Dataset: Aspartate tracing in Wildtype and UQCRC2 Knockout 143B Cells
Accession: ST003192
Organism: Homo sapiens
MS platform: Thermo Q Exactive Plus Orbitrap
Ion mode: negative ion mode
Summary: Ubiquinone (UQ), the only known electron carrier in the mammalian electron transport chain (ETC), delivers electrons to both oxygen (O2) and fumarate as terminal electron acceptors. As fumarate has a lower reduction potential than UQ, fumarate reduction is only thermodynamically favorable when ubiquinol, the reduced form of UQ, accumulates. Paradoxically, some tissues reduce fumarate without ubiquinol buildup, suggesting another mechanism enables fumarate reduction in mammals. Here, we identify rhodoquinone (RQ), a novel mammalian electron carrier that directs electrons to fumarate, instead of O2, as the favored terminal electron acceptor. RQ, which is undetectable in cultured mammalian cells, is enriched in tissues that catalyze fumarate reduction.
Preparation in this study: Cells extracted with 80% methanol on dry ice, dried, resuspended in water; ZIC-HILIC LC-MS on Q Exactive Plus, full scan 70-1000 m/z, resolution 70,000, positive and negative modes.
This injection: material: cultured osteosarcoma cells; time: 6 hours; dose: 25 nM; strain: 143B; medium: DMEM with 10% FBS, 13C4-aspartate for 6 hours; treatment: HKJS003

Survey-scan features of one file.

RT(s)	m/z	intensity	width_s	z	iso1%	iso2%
5	139.039	2.7e4	31	-	-	-
6	167.835	2.6e4	15	-	-	-
6	154.050	2.5e4	10	-	-	-
8	73.028	2.1e5	53	-	-	-
9	108.020	5.1e4	18	-	-	-
9	172.957	3.6e4	26	-	-	-
14	219.983	2.8e4	15	-	-	-
14	81.044	2.7e4	10	-	-	-
14	211.097	2.7e4	6	-	-	-
14	155.034	2.6e4	19	-	-	-
14	95.012	2.4e4	10	-	-	-
14	122.060	2.3e4	7	-	-	-
15	80.964	2.1e5	15	-	-	-
15	157.129	7.7e4	31	-	-	-
15	187.106	2.6e4	7	-	-	-
17	90.008	2.1e5	35	-	-	-
17	141.018	3.4e4	63	-	-	-
17	208.097	2.5e4	9	-	-	-
18	71.012	7.0e4	116	-	-	-
18	93.030	3.9e4	12	-	-	-
18	186.157	3.3e4	69	-	-	-
20	139.111	2.7e4	29	-	-	-
20	154.094	2.6e4	10	-	-	-
21	156.110	3.0e4	18	-	-	-
23	91.021	2.4e5	4	-	-	-
23	85.998	6.1e4	47	-	-	-
24	137.034	4.0e4	42	-	-	-
24	166.086	2.3e4	13	-	-	-
25	117.018	2.1e5	119	-	-	-
25	93.030	3.7e4	12	-	-	-
25	165.091	2.8e4	22	-	-	-
27	80.964	1.8e5	9	-	-	-
27	105.988	5.1e4	45	-	-	-
27	95.024	3.5e4	67	-	-	-
28	92.024	4.5e4	7	-	-	-
28	124.050	3.6e4	15	-	-	-
30	116.070	2.1e5	127	-	-	-
30	181.122	2.6e4	9	-	-	-
31	157.129	7.4e4	10	-	-	-
31	78.965	2.5e4	12	-	-	-
33	191.107	2.9e4	47	-	-	-
33	174.120	2.4e4	7	-	-	-
34	82.953	2.1e5	71	-	-	-
36	184.097	3.0e4	28	-	-	-
36	178.902	2.7e4	57	-	-	-
36	198.953	2.5e4	31	-	-	-
36	208.097	2.4e4	12	-	-	-
37	142.094	3.3e4	50	-	-	-
39	121.039	2.3e5	61	-	-	-
39	125.899	3.8e4	20	-	-	-
39	113.096	2.7e4	41	-	-	-
39	163.039	2.5e4	6	-	-	-
39	188.100	2.4e4	20	-	-	-
40	93.030	4.0e4	16	-	-	-
40	180.991	3.5e4	32	-	-	-
40	99.080	3.2e4	63	-	-	-
40	207.138	3.2e4	13	-	-	-
42	120.055	6.8e4	9	-	-	-
42	130.040	6.1e4	6	-	-	-
42	134.035	5.3e4	6	-	-	-
42	118.040	5.1e4	7	-	-	-
42	136.050	3.4e4	7	-	-	-
42	198.077	2.8e4	7	-	-	-
42	130.991	2.7e4	44	-	-	-
42	186.077	2.6e4	6	-	-	-
43	107.035	1.5e5	9	-	-	-
43	83.024	1.4e5	31	-	-	-
43	132.055	1.2e5	7	-	-	-
43	108.020	4.7e4	9	-	-	-
43	92.024	3.9e4	16	-	-	-
43	156.110	3.6e4	19	-	-	-
43	150.066	3.1e4	9	-	-	-
43	81.044	2.8e4	9	-	-	-
43	82.040	2.7e4	9	-	-	-
44	172.097	2.9e4	18	-	-	-
46	167.930	2.5e4	9	-	-	-
46	208.097	2.4e4	7	-	-	-
47	201.149	3.7e4	60	-	-	-
47	93.036	3.1e4	7	-	-	-
47	187.106	2.6e4	20	-	-	-
49	130.094	2.2e5	205	-	-	-
49	88.039	2.0e5	34	-	-	-
49	183.065	3.0e4	31	-	-	-
49	169.133	2.7e4	7	-	-	-
49	113.096	2.5e4	9	-	-	-
50	109.941	2.9e4	10	-	-	-
50	186.084	2.4e4	42	-	-	-
52	107.035	1.9e5	6	-	-	-
52	132.055	1.4e5	6	-	-	-
52	91.029	6.8e4	7	-	-	-
52	118.040	4.9e4	4	-	-	-
52	148.050	3.9e4	7	-	-	-
52	134.035	3.7e4	9	-	-	-
53	157.128	7.2e4	22	-	-	-
53	157.130	6.5e4	7	-	-	-
53	81.044	2.6e4	13	-	-	-
53	150.055	2.5e4	12	-	-	-
53	77.968	2.3e4	10	-	-	-
55	125.899	4.9e4	12	-	-	-
55	99.019	3.3e4	48	-	-	-
55	139.111	3.0e4	18	-	-	-
56	130.058	3.2e4	9	-	-	-
56	197.081	2.6e4	23	-	-	-
56	138.055	2.6e4	34	-	-	-
56	149.059	2.6e4	44	-	-	-
56	161.912	2.5e4	9	-	-	-
56	91.039	2.4e4	10	-	-	-
58	198.953	3.3e4	19	-	-	-
59	157.113	4.1e4	7	-	-	-
59	120.044	2.8e4	28	-	-	-
59	128.070	2.7e4	45	-	-	-
60	157.115	6.5e4	9	-	-	-
60	132.866	4.5e4	48	-	-	-
60	214.188	3.7e4	45	-	-	-
60	162.957	2.9e4	29	-	-	-
60	139.039	2.9e4	44	-	-	-
62	108.020	5.1e4	6	-	-	-
62	93.030	3.1e4	6	-	-	-
62	112.998	3.0e4	20	-	-	-
62	195.102	2.6e4	12	-	-	-
62	166.086	2.4e4	39	-	-	-
63	150.001	4.5e4	58	-	-	-
63	191.107	2.7e4	18	-	-	-
63	146.045	2.4e4	20	-	-	-
63	157.058	2.4e4	15	-	-	-
65	157.130	8.4e4	7	-	-	-
65	164.107	2.9e4	10	-	-	-
65	91.039	2.6e4	10	-	-	-
66	73.028	1.6e5	12	-	-	-
66	167.835	3.5e4	31	-	-	-
66	84.989	2.9e4	31	-	-	-
66	208.097	2.5e4	18	-	-	-
68	107.035	2.1e5	9	-	-	-
68	92.024	4.9e4	7	-	-	-
68	120.055	4.9e4	7	-	-	-
68	125.899	4.8e4	12	-	-	-
68	118.040	4.1e4	12	-	-	-
68	121.051	3.9e4	10	-	-	-
68	150.066	3.1e4	13	-	-	-
68	97.064	2.7e4	23	-	-	-
68	215.164	2.6e4	36	-	-	-
68	251.032	3.3e4	67	-	-	-
69	157.129	7.8e4	23	-	-	-
69	108.020	4.4e4	6	-	-	-
69	179.070	3.3e4	48	-	-	-
69	85.064	2.9e4	15	-	-	-
69	157.186	2.7e4	58	-	-	-
71	172.957	3.6e4	45	-	-	-
71	187.106	2.4e4	22	-	-	-
72	125.899	6.3e4	6	-	-	-
72	131.089	4.3e4	53	-	-	-
72	116.933	3.7e4	68	-	-	-
72	180.991	3.5e4	19	-	-	-
72	105.934	2.9e4	13	-	-	-
72	154.050	2.5e4	48	-	-	-
74	157.115	7.7e4	13	-	-	-
74	111.080	2.7e4	10	-	-	-
75	121.039	2.4e5	46	-	-	-
75	355.097	2.5e4	41	-	-	-
77	157.129	7.3e4	7	-	-	-
77	114.935	7.0e4	67	-	-	-
77	183.065	3.0e4	13	-	-	-
77	172.097	2.8e4	26	-	-	-
77	134.864	2.7e4	18	-	-	-
77	237.133	2.5e4	11	-	-	-
78	90.008	2.3e5	124	-	-	-
78	108.020	4.3e4	7	-	-	-
78	169.833	3.9e4	29	-	-	-
78	198.953	2.8e4	9	-	-	-
78	84.989	2.7e4	17	-	-	-
78	90.932	2.7e4	13	-	-	-
78	160.891	2.6e4	13	-	-	-
79	115.039	2.2e5	70	-	-	-
79	91.029	3.9e4	10	-	-	-
79	184.097	3.1e4	48	-	-	-
81	186.084	2.5e4	10	-	-	-
81	81.044	2.4e4	16	-	-	-
82	867.515	6.7e4	7	-	-	-
82	165.091	2.8e4	47	-	-	-
83	465.304	8.8e4	7	1	34	-
84	857.518	1.9e5	7	1	46	-
84	861.549	1.6e5	9	1	57	-
84	865.503	1.2e5	9	1	51	-
84	819.518	1.1e5	7	1	57	-
84	859.532	8.8e4	9	1	39	-
84	810.531	8.1e4	7	-	-	-
84	157.116	7.5e4	6	-	-	-
84	833.518	6.3e4	9	-	-	-
84	417.768	4.8e4	7	2	64	-
84	707.523	4.5e4	7	-	-	-
84	416.760	4.3e4	9	2	69	-
84	817.502	4.2e4	6	-	-	-
84	909.549	3.9e4	7	-	-	-
84	793.502	3.9e4	6	-	-	-
84	841.501	3.9e4	7	-	-	-
84	721.503	3.4e4	6	-	-	-
84	661.439	9.8e4	7	1	57	-
84	393.768	8.3e4	9	2	47	-
84	353.215	6.2e4	13	1	23	-
84	489.277	4.3e4	9	-	-	-
85	835.534	1.8e5	9	-	-	-
85	836.543	1.8e5	9	1	52	-
85	760.513	1.7e5	10	-	-	-
85	788.546	1.4e5	12	1	58	100
85	834.529	1.4e5	9	-	-	-
85	786.530	1.2e5	10	1	47	-
85	365.342	7.3e4	10	1	23	-
85	392.760	6.3e4	9	2	50	-
85	773.534	5.9e4	9	-	-	-
85	404.760	4.0e4	9	1	38	-
85	763.512	4.0e4	7	-	-	-
85	911.564	3.9e4	7	-	-	-
85	547.283	3.1e4	6	-	-	-
85	237.133	2.7e4	6	-	-	-
86	534.488	1.0e5	10	1	37	-
86	562.520	4.1e4	9	1	44	-
86	418.776	3.7e4	6	2	46	-
86	522.488	2.9e4	10	1	50	-
86	309.222	2.8e4	14	-	-	-
87	722.513	2.4e5	13	1	47	14
87	746.513	1.6e5	13	-	-	-
87	738.509	1.2e5	12	1	52	-
87	774.543	9.3e4	16	1	73	-
87	421.226	7.6e4	13	1	24	-
87	341.195	6.9e4	12	1	26	-
87	890.554	5.8e4	10	-	-	-
87	812.546	5.5e4	9	-	-	-
87	379.752	5.3e4	11	2	57	-
87	772.528	4.4e4	9	-	-	-
87	698.557	3.7e4	10	1	44	-
87	720.496	3.5e4	6	-	-	-
87	329.248	2.9e4	12	-	-	-
87	599.500	6.6e4	10	1	39	14
87	508.473	3.7e4	9	-	-	-
87	572.481	3.2e4	10	1	40	-
87	327.232	2.9e4	13	-	-	-
88	866.555	2.1e5	13	1	53	-
88	892.570	1.4e5	14	1	55	-
88	894.586	1.1e5	16	-	-	-
88	840.538	8.9e4	10	1	52	-
88	776.559	8.2e4	20	-	-	-
88	714.508	6.5e4	16	1	52	-
88	762.509	6.1e4	10	-	-	-
88	740.523	5.6e4	14	1	69	-
88	110.023	4.6e4	180	-	-	-
88	916.569	4.4e4	7	-	-	-
88	388.252	4.1e4	14	-	-	-
88	285.222	2.8e4	12	-	-	-
88	343.321	2.6e4	9	-	-	-
88	375.248	1.2e5	17	1	19	-
88	672.469	5.5e4	19	-	-	-
88	644.598	5.1e4	12	1	54	-
88	688.492	5.0e4	17	1	37	-
88	303.232	4.9e4	14	1	29	-
88	618.582	3.4e4	10	1	32	-
88	397.225	2.6e4	23	-	-	-
90	107.035	2.1e5	7	-	-	-
90	132.055	1.3e5	7	-	-	-
90	852.575	1.0e5	16	1	45	-
90	743.542	9.2e4	20	-	-	-
90	645.449	9.1e4	17	1	44	-
90	120.055	6.9e4	7	-	-	-
90	826.560	6.8e4	13	-	-	-
90	816.539	6.7e4	14	1	66	-
90	118.040	6.1e4	7	-	-	-
90	91.029	5.8e4	9	-	-	-
90	294.179	3.1e4	46	-	-	-
90	149.008	3.0e4	12	-	-	-
90	804.540	2.6e4	6	-	-	-
90	331.263	2.4e4	12	-	-	-
91	750.545	2.0e5	19	1	48	-
91	828.576	1.6e5	17	-	-	-
91	157.128	7.6e4	10	-	-	-
91	896.601	7.3e4	23	-	-	-
91	807.558	5.8e4	20	-	-	-
91	895.589	5.7e4	14	-	-	-
91	125.899	5.6e4	10	-	-	-
91	761.545	5.1e4	12	-	-	-
91	730.538	4.7e4	17	-	-	-
91	313.078	3.1e4	23	-	-	-
91	671.465	1.0e5	16	-	-	-
91	698.485	3.2e4	14	-	-	-
91	619.433	2.8e4	25	-	-	-
91	337.184	2.5e4	20	-	-	-
91	695.464	2.3e4	16	1	47	-
93	742.539	1.8e5	20	-	-	-
93	299.148	6.9e4	19	1	24	-
93	830.591	6.8e4	25	-	-	-
93	717.527	6.6e4	19	-	-	-
93	108.020	4.7e4	25	-	-	-
93	131.089	3.6e4	19	-	-	-
93	297.046	2.7e4	40	-	-	-
93	88.061	2.4e4	7	-	-	-
93	646.614	4.6e4	14	1	47	-
93	299.158	3.7e4	16	-	-	-
94	806.554	1.3e5	19	-	-	-
94	279.163	8.5e4	16	-	-	-
94	157.128	6.7e4	17	-	-	-
94	309.174	5.6e4	23	-	-	-
94	758.570	5.5e4	23	-	-	-
94	323.168	4.6e4	20	-	-	-
94	179.055	3.1e4	6	-	-	-
94	419.256	1.0e5	21	1	24	-
94	697.480	5.2e4	17	-	-	-
94	267.143	2.5e4	23	-	-	-
94	311.187	2.5e4	19	-	-	-
95	673.480	2.1e5	23	1	43	14
95	716.523	1.4e5	22	-	-	-
95	871.589	1.1e5	23	-	-	-
95	854.591	1.1e5	19	1	53	-
95	829.579	8.1e4	19	-	-	-
95	832.570	7.4e4	20	1	49	-
95	805.579	7.3e4	25	-	-	-
95	445.271	6.0e4	20	1	35	-
95	752.547	5.3e4	14	-	-	-
95	777.563	4.2e4	14	-	-	-
95	728.523	3.9e4	20	-	-	-
95	897.604	3.7e4	17	-	-	-
95	873.604	3.5e4	23	-	-	-
95	91.288	3.5e4	16	-	-	-
95	831.593	3.3e4	19	-	-	-
95	314.167	3.0e4	19	-	-	-
95	115.002	3.0e4	14	-	-	-
95	105.033	3.0e4	10	-	-	-
95	736.530	2.8e4	10	-	-	-
95	283.251	2.6e4	5	-	-	-
96	616.470	1.6e5	20	1	38	-
96	584.357	4.3e4	38	-	-	-
96	353.199	4.1e4	23	-	-	-
96	642.486	3.8e4	25	1	67	-
96	293.142	2.8e4	17	-	-	-
96	363.230	2.6e4	19	-	-	-
97	778.560	1.1e5	25	1	47	-
97	223.028	1.1e5	29	-	-	-
97	856.606	8.4e4	26	1	46	-
97	91.176	7.3e4	14	-	-	-
97	700.501	6.3e4	23	-	-	-
97	309.153	5.7e4	14	1	21	-
97	283.137	4.5e4	12	-	-	-
97	341.187	4.5e4	14	-	-	-
97	299.258	4.5e4	31	-	-	-
97	898.615	4.1e4	17	-	-	-
97	880.606	3.5e4	17	-	-	-
97	307.158	2.9e4	16	-	-	-
97	99.924	2.8e4	12	-	-	-
97	94.067	2.8e4	7	-	-	-
97	239.059	8.2e4	31	-	-	-
97	255.250	3.6e4	188	-	-	-
97	283.110	3.5e4	17	-	-	-
97	325.157	3.3e4	17	-	-	-
97	618.486	3.2e4	22	1	41	-
98	872.599	7.7e4	23	-	-	-
98	201.148	3.1e4	6	-	-	-
99	699.496	1.4e5	23	-	-	-
99	295.137	5.4e4	14	-	-	-
100	780.575	9.3e4	36	-	-	-
100	834.585	7.1e4	23	1	48	-
100	745.558	5.1e4	27	-	-	-
100	281.121	2.5e4	12	-	-	-
100	237.149	2.4e4	16	-	-	-
100	311.222	3.7e4	20	-	-	-
100	647.464	3.1e4	25	-	-	-
100	405.276	2.7e4	27	-	-	-
100	299.201	2.4e4	16	-	-	-
101	804.576	1.3e5	25	-	-	-
101	249.153	9.7e4	9	-	-	-
101	125.899	5.8e4	6	-	-	-
101	248.079	5.0e4	13	-	-	-
101	874.616	4.9e4	28	-	-	-
101	162.957	3.2e4	19	-	-	-
101	99.080	3.1e4	6	-	-	-
101	268.068	7.9e4	7	-	-	-
101	283.146	3.5e4	12	-	-	-
101	409.235	3.1e4	33	-	-	-
101	239.128	3.0e4	32	-	-	-
101	235.137	3.0e4	6	-	-	-
101	522.283	2.7e4	17	-	-	-
103	848.600	2.2e5	36	1	45	19
103	744.554	1.2e5	26	-	-	-
103	277.144	7.1e4	13	-	-	-
103	796.560	4.5e4	20	-	-	-
103	311.149	4.5e4	20	-	-	-
103	214.188	4.4e4	19	-	-	-
103	133.064	3.7e4	6	-	-	-
103	152.070	3.2e4	10	-	-	-
103	378.166	3.2e4	14	-	-	-
103	255.123	3.0e4	13	-	-	-
103	874.672	2.9e4	6	-	-	-
103	85.998	2.9e4	12	-	-	-
103	150.055	2.8e4	6	-	-	-
103	102.063	2.8e4	9	-	-	-
103	263.141	2.4e4	10	-	-	-
103	271.227	1.1e5	16	-	-	-
103	362.145	3.2e4	10	-	-	-
103	524.298	2.7e4	30	-	-	-
104	225.185	9.7e4	16	1	17	-
104	195.138	7.0e4	14	-	-	-
104	225.149	5.3e4	16	-	-	-
104	285.134	5.0e4	10	-	-	-
104	241.144	4.5e4	25	-	-	-
